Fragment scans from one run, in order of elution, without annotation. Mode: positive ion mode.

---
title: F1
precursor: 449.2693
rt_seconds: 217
mz_values: [97.979,129.054,140.907,175.935,199.013,224.964,225.107,241.922,268.898,270.805,285.156,288.101,288.901,303.173,308.765,329.206,334.998,335.068,343.714,371.984,380.451,381.146,411.700,434.850,447.256,447.358,449.271]
intensity_values: [8,9,12,10,8,8,8,11,11,8,9,7,7,6,24,7,11,6,7,9,8,10,12,10,28,8,100]

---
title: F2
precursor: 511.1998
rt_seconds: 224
mz_values: [82.932,114.079,136.067,140.059,147.035,154.052,154.109,164.919,179.042,231.087,236.119,274.100,298.796,306.916,307.142,324.795,326.186,354.047,380.939,382.734,387.201,394.992,396.760,404.799,407.190,412.224,413.245,422.037,429.238,438.255,454.238,455.191,461.755,481.147,509.400,511.197]
intensity_values: [22,13,13,15,13,13,10,12,15,12,12,13,12,10,15,14,11,10,10,11,14,12,14,13,13,13,12,15,12,12,11,11,13,13,11,100]

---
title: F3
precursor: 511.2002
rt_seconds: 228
mz_values: [96.003,97.013,109.014,126.043,169.074,179.098,202.061,209.107,225.117,227.126,237.974,263.056,269.126,283.146,290.844,301.160,308.915,313.872,315.161,323.102,329.163,355.208,359.013,371.201,387.196,414.985,429.243,430.261,453.154,467.875,473.884,480.807,495.282,496.986,507.388,511.200]
intensity_values: [2,2,2,2,2,2,2,2,3,3,2,2,2,2,2,2,2,3,2,2,2,2,2,3,3,2,2,2,2,2,2,2,3,2,2,100]

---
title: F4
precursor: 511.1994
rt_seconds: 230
mz_values: [51.948,99.030,107.037,112.087,115.040,154.067,169.074,179.788,186.945,213.099,237.245,238.965,267.151,271.110,274.894,311.165,329.170,331.098,340.339,365.095,365.179,371.196,385.173,387.197,389.206,394.242,406.821,424.208,425.409,429.245,449.421,453.158,456.168,457.940,509.191,511.200]
intensity_values: [2,2,2,2,2,2,3,2,2,2,2,2,2,2,2,2,2,2,2,4,2,2,2,2,3,2,2,2,2,5,2,2,2,2,4,100]

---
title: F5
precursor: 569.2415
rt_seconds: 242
mz_values: [96.128,115.011,138.043,140.017,167.053,169.076,201.101,209.012,227.115,235.078,247.106,264.137,281.015,283.142,310.773,311.162,314.812,331.152,332.184,336.984,337.103,338.167,371.206,371.236,399.080,406.320,431.271,460.018,483.159,487.302,514.032,521.927,525.220,535.576,567.179,569.241]
intensity_values: [3,4,4,4,8,4,4,4,3,4,4,4,4,5,5,3,4,4,3,3,4,3,7,4,4,4,3,4,4,8,3,4,3,3,4,100]

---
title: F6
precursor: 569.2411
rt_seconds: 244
mz_values: [128.028,154.047,174.879,209.108,217.791,227.118,228.039,231.060,239.017,267.150,283.150,285.092,311.074,317.771,325.181,337.097,337.144,349.104,372.202,372.958,395.735,411.699,423.130,424.696,429.967,438.667,445.238,448.986,450.728,486.797,487.289,502.380,511.204,552.784,554.192,569.242]
intensity_values: [2,2,2,2,2,2,1,2,2,2,2,2,3,2,2,2,2,3,2,2,2,2,2,2,2,2,2,2,2,2,3,2,2,2,2,100]

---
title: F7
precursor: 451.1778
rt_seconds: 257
mz_values: [82.934,139.063,143.032,145.089,163.114,194.939,225.110,227.120,250.138,253.140,262.785,285.159,287.180,293.055,295.097,305.187,313.185,315.183,320.122,327.172,327.786,331.174,337.093,341.157,355.207,358.727,359.084,364.966,366.719,368.030,375.939,384.681,388.245,435.057,448.288,451.179]
intensity_values: [13,7,12,7,10,8,12,14,14,12,8,9,8,10,10,10,11,10,10,9,8,9,10,7,12,10,11,8,8,12,9,9,9,8,11,100]

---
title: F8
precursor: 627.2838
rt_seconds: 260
mz_values: [46.070,106.975,170.083,176.025,202.053,204.053,249.911,267.111,289.144,290.857,299.182,308.761,332.928,333.015,337.112,339.002,340.761,351.083,380.947,386.067,408.700,423.918,427.054,430.743,438.227,455.081,457.179,491.837,534.133,544.585,545.768,563.955,586.857,590.372,606.375,627.285]
intensity_values: [10,7,7,8,9,7,6,7,7,7,7,7,7,8,6,9,6,8,7,10,8,6,6,6,8,7,8,8,9,7,9,7,9,8,10,100]

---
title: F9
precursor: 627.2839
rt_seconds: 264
mz_values: [81.052,139.065,168.072,187.141,202.060,203.060,221.057,252.018,263.921,274.854,285.156,308.764,310.149,322.145,325.960,336.083,352.055,353.045,366.723,393.188,398.242,416.679,436.215,438.459,447.951,484.865,487.135,525.188,565.523,569.235,571.281,620.540,622.706,624.404,625.735,627.284]
intensity_values: [2,2,1,1,2,1,1,2,1,2,2,2,2,1,1,1,2,2,1,2,2,1,2,2,1,1,1,2,1,1,2,1,1,2,1,100]

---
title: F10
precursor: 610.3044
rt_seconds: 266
mz_values: [81.053,127.023,149.048,201.158,219.855,237.989,240.076,247.135,257.225,258.224,259.092,264.936,266.809,287.959,292.073,302.122,303.090,303.138,304.816,305.149,325.795,333.059,334.047,334.125,335.046,335.111,336.056,336.098,337.062,339.045,400.928,411.292,416.667,587.829,608.285,610.304]
intensity_values: [8,7,7,7,8,7,8,7,16,8,7,8,7,7,11,7,13,8,7,7,8,39,100,7,21,9,23,13,7,7,7,7,7,7,7,7]

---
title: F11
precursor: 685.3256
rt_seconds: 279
mz_values: [115.062,127.070,145.022,145.053,151.006,168.023,179.010,189.058,196.065,213.105,243.163,246.014,267.069,305.942,325.089,329.166,377.070,388.124,403.193,407.231,417.187,417.939,436.194,441.140,469.097,483.348,486.749,530.706,534.758,550.180,585.139,647.377,648.829,656.325,683.286,685.328]
intensity_values: [6,6,5,5,5,5,6,4,4,5,6,5,6,4,4,4,5,4,4,4,4,5,4,4,5,4,4,4,8,4,4,8,4,4,5,100]

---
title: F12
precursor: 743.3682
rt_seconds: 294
mz_values: [115.072,129.052,149.087,152.939,182.082,183.100,210.983,258.811,267.056,276.977,295.186,309.226,361.163,366.812,367.784,369.773,374.730,381.173,411.143,420.748,423.748,471.861,498.969,509.194,530.674,531.260,554.796,555.026,556.891,592.587,595.605,603.999,654.971,683.791,706.368,743.368]
intensity_values: [13,17,19,15,15,17,15,14,17,13,14,16,13,18,16,25,16,17,13,16,22,14,16,17,14,17,15,15,17,14,15,18,14,14,14,100]

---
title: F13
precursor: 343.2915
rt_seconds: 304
mz_values: [95.055,95.072,97.089,104.030,105.022,109.093,123.107,130.976,159.112,163.071,164.922,170.901,174.982,175.142,179.103,183.160,184.172,212.110,224.844,232.877,239.857,240.147,240.226,241.229,241.764,247.075,253.149,262.019,308.289]
intensity_values: [5,9,19,10,12,9,8,12,6,11,6,7,8,6,15,15,12,6,7,5,5,4,100,10,5,13,10,9,7]

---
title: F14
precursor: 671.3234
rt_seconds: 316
mz_values: [80.931,151.001,209.084,210.014,237.098,251.126,261.125,268.836,284.072,287.858,309.170,319.102,337.097,339.141,341.018,355.241,374.772,388.814,390.034,400.809,410.776,450.977,475.274,496.180,502.983,510.276,555.780,572.194,572.232,581.907,591.755,594.897,596.527,642.238,669.118,671.322]
intensity_values: [12,11,13,14,15,11,13,13,11,11,10,11,10,14,14,16,11,15,16,10,12,12,11,10,13,11,13,14,15,12,17,11,11,11,13,100]

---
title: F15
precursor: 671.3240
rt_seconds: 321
mz_values: [91.026,105.061,115.032,127.032,140.057,158.899,164.119,167.022,179.018,191.045,233.186,234.189,237.128,263.159,284.086,305.250,308.768,326.725,337.105,411.110,424.675,431.787,432.949,434.775,451.074,455.102,471.278,478.978,509.261,510.269,522.849,557.364,590.304,620.059,663.350,671.324]
intensity_values: [5,5,5,5,4,5,6,4,4,6,4,6,5,5,6,5,4,4,4,5,5,6,6,5,4,4,5,4,18,7,5,4,5,5,4,100]

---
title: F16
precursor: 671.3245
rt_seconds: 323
mz_values: [83.033,96.911,152.108,157.082,168.026,175.120,175.145,187.141,215.147,245.095,249.060,252.185,258.069,272.000,276.256,291.216,309.240,312.928,330.295,338.796,347.961,395.861,405.131,411.126,417.898,424.716,432.072,509.068,509.277,510.301,518.282,519.020,603.153,634.332,636.311,671.327]
intensity_values: [12,12,18,14,11,12,10,16,12,14,12,12,14,12,14,14,11,10,11,11,10,10,11,12,13,12,11,13,12,14,11,11,10,11,12,100]

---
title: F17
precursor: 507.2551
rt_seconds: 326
mz_values: [86.018,95.082,104.093,149.116,168.026,179.013,191.056,193.037,197.015,207.091,211.090,247.025,249.180,253.146,258.935,273.856,275.065,278.906,287.901,294.871,309.016,310.153,314.167,322.352,336.882,345.197,350.897,374.041,387.184,387.236,390.481,401.100,456.915,496.042,505.178,507.253]
intensity_values: [4,5,6,4,4,6,5,5,5,5,8,4,5,4,5,4,7,6,4,4,5,5,4,6,4,4,4,5,5,4,5,5,5,4,4,100]

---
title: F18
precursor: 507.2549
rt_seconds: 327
mz_values: [81.054,123.094,126.021,127.026,131.070,185.037,213.116,225.020,225.071,230.052,232.122,234.143,247.016,265.146,272.066,275.157,282.861,289.174,294.817,324.773,327.077,337.101,337.272,345.208,352.295,357.188,358.794,359.989,360.902,386.844,406.837,406.869,438.659,448.986,491.034,507.255]
intensity_values: [16,13,14,15,9,14,10,13,9,12,10,10,8,9,10,9,15,11,10,11,10,10,11,21,13,9,9,12,9,12,9,14,12,10,12,100]

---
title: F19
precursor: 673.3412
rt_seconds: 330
mz_values: [93.057,97.052,115.067,123.103,149.130,158.093,161.127,163.052,163.140,199.085,235.197,238.109,241.181,249.098,259.198,266.819,272.080,273.133,274.146,293.266,333.227,379.188,411.808,430.492,472.686,484.156,509.257,511.284,515.142,517.622,576.692,583.207,595.208,598.641,639.033,673.334]
intensity_values: [12,10,10,9,13,10,8,11,10,12,8,9,10,8,9,9,8,7,7,9,9,9,7,7,8,8,10,19,9,10,8,8,8,7,8,100]

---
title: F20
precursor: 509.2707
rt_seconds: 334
mz_values: [82.934,123.105,124.109,139.040,186.041,193.131,202.121,248.800,252.160,263.149,266.965,274.090,274.139,284.129,297.129,298.965,306.770,311.085,312.756,329.101,331.185,333.123,337.105,347.242,391.472,394.364,409.343,421.245,427.096,433.942,437.220,468.912,471.274,493.739,507.263,509.271]
intensity_values: [5,7,10,7,7,8,6,8,7,6,7,6,7,7,5,7,5,7,6,6,7,7,8,8,7,7,6,5,9,5,8,5,7,6,5,100]

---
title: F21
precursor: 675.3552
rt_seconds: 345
mz_values: [146.044,219.202,220.209,238.213,246.947,249.183,256.810,262.219,267.951,307.899,312.256,329.166,337.102,347.095,362.691,372.157,404.232,421.135,421.254,424.675,451.231,494.062,502.154,510.285,513.308,559.000,565.122,569.236,586.997,588.611,621.219,649.245,654.508,658.012,673.347,675.352]
intensity_values: [8,8,11,18,11,9,11,9,9,10,14,16,12,11,9,10,11,9,9,8,10,10,8,8,19,11,9,8,9,8,10,8,8,12,8,100]

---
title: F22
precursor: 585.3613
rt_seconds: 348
mz_values: [85.013,95.073,98.020,101.010,110.086,123.069,123.107,127.028,135.104,139.103,145.045,159.107,179.136,189.153,193.188,205.788,241.183,248.117,263.193,275.193,289.247,307.152,331.259,331.312,332.259,423.307,423.388,424.311,425.308,425.358,426.303,429.868,442.807,500.106,532.736,544.988]
intensity_values: [6,6,7,6,6,9,6,8,6,6,5,5,20,6,5,7,5,5,7,7,5,6,49,8,16,100,7,23,12,6,5,7,7,6,6,6]

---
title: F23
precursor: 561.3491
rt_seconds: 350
mz_values: [95.071,100.863,119.978,120.985,123.105,193.015,194.020,199.976,209.037,229.079,239.021,249.045,258.974,265.036,265.075,266.043,267.054,274.993,296.793,299.257,329.754,354.979,373.277,392.373,420.039,420.862,423.992,444.663,462.426,486.951,487.318,499.312,540.335,549.984,553.388,561.348]
intensity_values: [2,3,2,2,2,10,3,2,2,2,2,2,2,14,3,3,6,2,2,3,2,2,2,2,2,2,2,2,2,2,2,2,2,2,2,100]

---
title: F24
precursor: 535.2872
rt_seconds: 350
mz_values: [80.933,96.882,98.902,123.067,140.054,142.942,149.123,158.899,184.056,185.034,190.002,223.083,237.089,237.919,255.992,256.822,262.950,282.189,296.283,309.160,323.178,331.164,332.217,345.146,356.104,373.220,379.068,414.164,421.298,430.814,432.114,433.790,439.006,462.901,520.602,535.287]
intensity_values: [11,11,11,10,12,10,11,9,9,15,11,8,12,9,11,14,9,10,11,10,8,9,9,10,8,10,8,8,9,8,8,12,10,8,8,100]

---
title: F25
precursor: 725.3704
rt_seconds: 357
mz_values: [85.015,89.075,136.062,157.092,159.110,163.145,173.102,173.128,185.123,190.158,204.172,237.057,270.223,287.241,293.191,299.912,319.184,334.049,345.156,345.954,345.980,347.958,348.151,349.961,352.914,354.909,380.279,389.802,423.246,537.104,563.321,564.322,701.368,723.279,723.386,725.370]
intensity_values: [7,6,6,7,8,7,7,8,6,8,6,7,8,13,7,8,7,7,7,8,6,9,6,7,13,10,10,7,6,7,10,7,8,9,6,100]

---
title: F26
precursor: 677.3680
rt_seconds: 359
mz_values: [119.967,149.014,161.127,170.828,184.956,218.079,223.226,225.178,231.088,239.230,256.825,287.231,314.273,343.121,345.308,350.879,362.097,402.299,436.132,448.979,453.196,455.272,464.296,473.205,487.277,497.230,515.323,530.198,532.008,570.978,577.026,610.327,625.945,656.508,674.456,677.370]
intensity_values: [6,7,7,7,6,6,7,7,6,6,13,6,6,6,7,7,6,6,7,6,6,6,8,9,6,6,12,6,7,7,7,7,8,8,6,100]

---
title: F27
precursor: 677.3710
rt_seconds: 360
mz_values: [109.054,121.086,139.028,150.120,164.917,202.098,212.082,222.217,240.224,268.813,313.267,314.282,315.278,324.741,324.773,325.064,332.786,358.159,358.847,374.295,403.169,410.994,417.256,421.119,450.682,451.019,465.295,467.798,471.274,515.310,561.339,562.294,588.312,623.245,675.391,677.371]
intensity_values: [10,8,7,10,9,7,11,7,7,7,8,7,7,8,9,10,6,6,8,6,7,6,6,8,6,6,8,6,7,9,6,8,9,7,10,100]

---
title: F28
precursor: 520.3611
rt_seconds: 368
mz_values: [82.060,86.085,95.070,109.087,115.989,121.092,123.105,123.145,129.059,133.076,144.091,145.039,145.087,150.879,162.108,218.127,227.170,231.202,233.964,236.143,242.276,247.241,257.926,269.822,277.139,298.800,324.025,330.187,337.273,399.068,403.077,424.474,483.177,485.080,517.350,520.355]
intensity_values: [24,21,23,21,19,36,17,23,17,21,39,32,24,16,17,20,16,18,16,100,38,26,18,19,20,16,18,16,25,20,16,19,17,18,25,52]

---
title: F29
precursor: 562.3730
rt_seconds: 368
mz_values: [84.943,86.083,93.057,104.094,105.057,105.095,131.074,132.092,133.099,135.000,162.052,176.078,209.073,211.136,243.070,251.139,271.097,281.182,291.190,299.113,307.976,314.090,323.786,327.006,331.156,343.136,366.727,425.327,438.231,442.666,442.712,443.249,450.189,519.401,530.089,562.371]
intensity_values: [8,8,9,100,9,8,10,25,8,11,8,8,7,9,9,7,10,8,7,8,8,8,7,8,9,11,8,7,8,8,8,9,9,7,8,97]

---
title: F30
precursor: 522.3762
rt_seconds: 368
mz_values: [79.053,86.081,95.074,104.093,105.057,118.069,133.866,137.052,140.988,144.091,146.051,146.997,157.103,158.183,184.057,190.043,218.140,236.145,237.143,242.278,247.886,285.129,295.186,298.055,298.924,301.073,313.851,337.266,358.806,364.731,389.151,439.206,502.212,504.406,520.358,522.373]
intensity_values: [12,11,14,15,15,14,14,11,11,31,12,15,11,12,13,15,13,65,13,12,13,14,14,11,11,14,12,15,11,11,11,12,12,12,19,100]

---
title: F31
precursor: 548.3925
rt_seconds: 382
mz_values: [45.002,79.047,91.035,93.059,100.099,103.027,119.074,120.078,121.089,133.089,141.044,142.944,143.077,144.092,158.101,159.107,161.110,181.024,188.935,199.099,210.129,221.137,223.089,232.956,236.141,237.144,245.101,248.803,325.192,337.098,371.161,375.955,388.284,398.258,546.377,548.393]
intensity_values: [3,3,3,3,3,3,3,4,3,3,3,3,3,7,3,4,3,3,3,3,3,3,3,3,24,4,3,3,3,3,4,3,3,3,11,100]

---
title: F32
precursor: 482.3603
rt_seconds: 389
mz_values: [84.029,94.061,97.017,104.093,105.096,109.095,116.062,117.138,120.984,124.989,135.109,159.000,166.055,183.028,184.066,186.145,193.120,207.054,223.057,240.091,251.047,306.770,313.133,337.102,347.258,364.340,365.145,371.221,387.134,426.366,440.260,445.993,460.203,465.205,480.286,482.355]
intensity_values: [17,15,21,96,21,16,20,11,12,36,13,18,13,16,100,11,15,12,17,12,17,14,16,29,16,14,12,13,14,14,13,13,15,18,11,25]

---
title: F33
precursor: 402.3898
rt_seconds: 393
mz_values: [80.933,88.065,88.083,102.079,102.095,104.093,119.074,132.088,133.090,135.916,146.102,161.090,164.043,164.911,175.140,200.142,236.275,238.109,273.012,283.256,297.294,306.238,310.017,315.342,319.078,322.349,340.353,340.396,341.361,343.755,345.866,358.370,384.319,384.395,385.388,402.390]
intensity_values: [7,7,9,9,9,6,6,9,8,6,8,8,7,8,6,6,5,8,6,6,5,7,5,6,9,5,100,12,17,5,6,6,5,6,6,75]

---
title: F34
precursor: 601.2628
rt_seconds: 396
mz_values: [59.934,101.041,109.052,109.095,120.076,131.036,131.077,134.075,171.073,171.114,174.092,190.062,198.956,199.133,203.040,214.142,233.202,270.978,295.196,299.195,300.238,317.216,324.258,329.224,346.032,349.175,367.218,419.228,423.300,445.269,449.278,473.305,515.390,597.436,599.507,601.262]
intensity_values: [8,7,5,6,6,6,7,6,6,6,6,6,6,5,6,7,6,15,6,5,9,8,5,6,6,6,6,5,6,6,6,10,6,6,8,100]

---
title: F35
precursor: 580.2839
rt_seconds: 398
mz_values: [89.049,119.074,121.089,123.064,127.025,149.026,158.096,159.105,169.092,171.109,176.147,185.002,191.114,199.058,208.037,221.149,265.195,268.843,279.174,287.211,301.137,302.142,329.224,337.105,353.263,354.269,395.267,400.277,418.187,433.297,482.309,491.349,515.666,561.266,565.434,580.277]
intensity_values: [10,15,11,8,9,9,9,8,9,8,9,10,10,10,8,8,11,8,10,8,100,31,9,8,87,21,8,9,10,9,9,15,8,8,10,8]

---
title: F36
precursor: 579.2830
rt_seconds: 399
mz_values: [102.043,107.072,109.094,140.099,147.069,149.013,149.084,149.130,159.836,165.086,168.026,173.117,190.993,198.962,221.149,227.128,250.997,261.179,270.317,281.229,283.199,286.245,301.136,302.140,314.266,340.288,341.049,343.217,353.264,354.266,373.204,395.272,396.301,483.685,499.076,520.326]
intensity_values: [8,8,9,8,7,8,7,8,8,8,8,16,7,8,14,7,8,7,8,7,8,8,100,38,8,8,9,7,30,13,7,12,8,8,12,9]

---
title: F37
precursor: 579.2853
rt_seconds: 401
mz_values: [84.908,135.106,138.892,157.091,169.087,174.879,179.095,201.023,210.971,211.087,211.139,213.160,213.857,235.139,238.133,247.244,265.185,265.247,270.305,283.205,300.145,301.137,301.203,302.138,312.717,353.260,354.257,372.163,373.227,419.244,442.695,466.050,469.149,501.544,533.779,546.000]
intensity_values: [13,17,16,17,15,16,20,12,13,12,13,12,12,15,15,13,12,16,12,14,13,100,13,34,14,24,13,17,13,12,14,14,14,13,13,14]

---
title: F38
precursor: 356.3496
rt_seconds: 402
mz_values: [82.930,86.045,100.063,101.063,106.076,107.074,133.092,140.061,161.079,163.137,177.090,188.820,199.021,230.146,241.069,247.197,250.802,255.114,259.051,271.100,272.152,281.148,284.113,285.129,297.324,307.167,310.219,314.136,314.340,329.707,330.386,338.335,339.341,340.341,341.359,356.353]
intensity_values: [24,16,12,11,17,11,11,12,8,14,12,10,6,10,10,14,7,10,7,10,9,11,12,12,9,11,10,7,9,11,8,100,16,10,10,42]

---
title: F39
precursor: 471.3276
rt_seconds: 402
mz_values: [98.977,111.071,142.894,168.031,180.046,188.051,196.867,209.073,218.129,234.098,236.142,237.151,239.221,258.811,259.095,272.959,301.137,302.132,304.098,306.951,308.761,341.216,354.365,357.136,357.234,357.700,364.169,369.301,372.151,408.302,412.372,436.323,453.264,456.354,468.465,471.326]
intensity_values: [15,16,11,10,13,14,13,15,12,12,100,35,14,12,13,9,17,10,11,12,12,12,11,14,12,11,12,14,16,12,18,10,10,20,10,27]

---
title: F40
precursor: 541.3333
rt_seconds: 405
mz_values: [92.045,104.093,112.074,123.105,147.067,155.001,171.104,192.843,197.124,205.187,232.025,239.153,245.064,248.111,249.242,270.956,275.236,280.955,306.756,309.131,316.996,323.989,325.949,354.852,358.140,363.221,372.172,379.277,425.179,427.083,434.133,469.291,523.272,526.214,539.517,541.334]
intensity_values: [12,12,10,10,11,12,8,11,9,11,9,15,11,7,13,8,10,12,7,10,8,8,10,7,8,8,9,9,10,10,12,9,8,9,14,100]

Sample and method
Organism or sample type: Porites
Mass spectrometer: maXis
Study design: Coral (Porites) samples were collected to allow 3D visualization of the coral metabolome.
Material: coral tissue
Study: 3D Coral Metabolomics
Accession: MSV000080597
